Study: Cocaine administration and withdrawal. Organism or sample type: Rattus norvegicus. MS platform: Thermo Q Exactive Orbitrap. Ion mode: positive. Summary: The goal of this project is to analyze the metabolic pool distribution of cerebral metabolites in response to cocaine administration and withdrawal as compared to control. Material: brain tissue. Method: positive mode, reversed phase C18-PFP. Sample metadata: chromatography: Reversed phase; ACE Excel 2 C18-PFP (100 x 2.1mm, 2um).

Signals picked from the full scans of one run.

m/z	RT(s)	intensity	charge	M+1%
903.4	293	4.1e4	-	-
900.7	294	4.2e4	-	-
197.4	294	3.5e4	-	-
886.4	294	2.9e4	-	-
857.0	294	5.8e4	-	-
862.2	294	4.5e4	-	-
172.2	294	3.8e4	-	-
945.7	294	3.8e4	-	-
165.0	295	9.0e4	-	-
812.5	295	7.2e4	-	-
916.0	295	3.7e4	-	-
907.0	295	3.5e4	-	-
815.8	295	3.3e4	-	-
212.3	295	2.8e4	-	-
352.1	295	3.1e4	-	-
183.1	295	5.0e4	-	-
293.3	295	4.0e4	-	-
935.4	295	3.7e4	-	-
292.4	295	3.6e4	-	-
297.9	295	3.1e4	-	-
240.3	295	3.1e4	-	-
407.4	295	3.1e4	-	-
376.7	296	1.1e5	1	18
262.9	296	8.6e4	-	-
253.1	296	8.5e4	-	-
265.0	296	7.6e4	-	-
408.3	296	6.5e4	-	-
365.0	296	5.7e4	-	-
294.0	296	5.4e4	-	-
176.9	296	5.2e4	-	-
292.9	296	5.1e4	-	-
406.6	296	5.0e4	-	-
508.3	296	4.9e4	-	-
502.5	296	4.8e4	1	46
410.4	296	4.1e4	-	-
262.2	296	4.0e4	-	-
264.1	296	3.0e4	-	-
310.3	296	2.9e4	-	-
389.1	296	2.9e4	-	-
405.6	296	7.9e4	-	-
407.7	296	4.0e4	-	-
818.6	296	3.7e4	-	-
545.3	296	3.6e4	1	36
403.7	296	3.2e4	-	-
415.3	296	3.2e4	1	44
270.1	297	6.8e4	-	-
985.5	297	5.1e4	-	-
95.2	297	7.0e4	-	-
475.4	297	4.5e4	1	38
987.0	297	3.9e4	-	-
511.4	297	3.4e4	-	-
470.2	297	3.4e4	-	-
187.0	298	6.5e4	-	-
505.4	298	5.8e4	-	-
268.0	298	4.4e4	-	-
964.2	298	3.7e4	-	-
433.1	298	3.2e4	-	-
350.3	298	3.1e4	-	-
179.2	299	1.0e5	-	-
926.1	299	3.2e4	-	-
467.5	300	8.7e4	-	-
451.3	300	6.0e4	1	40
878.5	300	3.2e4	-	-
498.1	300	5.9e4	-	-
343.3	300	3.8e4	-	-
250.1	300	5.0e4	-	-
202.1	300	4.1e4	-	-
503.4	300	3.1e4	-	-
246.1	301	4.1e4	-	-
304.0	301	3.1e4	-	-
326.4	302	9.6e4	-	-
384.1	302	5.3e4	1	30
232.1	302	5.2e4	-	-
215.2	302	4.3e4	-	-
269.2	302	3.8e4	-	-
258.1	303	3.8e4	-	-
241.1	303	3.3e4	-	-
195.1	303	1.3e5	-	-
300.1	303	9.3e4	-	-
484.1	303	3.8e4	-	-
489.2	303	3.0e4	-	-
271.2	304	6.1e4	-	-
335.2	304	1.3e5	-	-
248.1	304	5.5e4	-	-
447.0	304	4.9e4	1	43
233.2	304	4.4e4	-	-
526.3	304	3.9e4	-	-
231.2	304	3.6e4	-	-
598.7	304	3.6e4	1	31
402.2	304	3.5e4	-	-
528.3	304	3.4e4	-	-
533.5	304	3.0e4	1	52
234.0	304	1.3e5	-	-
217.0	304	1.3e5	-	-
239.2	304	7.7e4	-	-
160.3	304	4.1e4	-	-
563.4	304	4.1e4	1	44
558.3	304	3.6e4	1	50
389.3	305	7.0e4	-	-
391.2	305	5.5e4	-	-
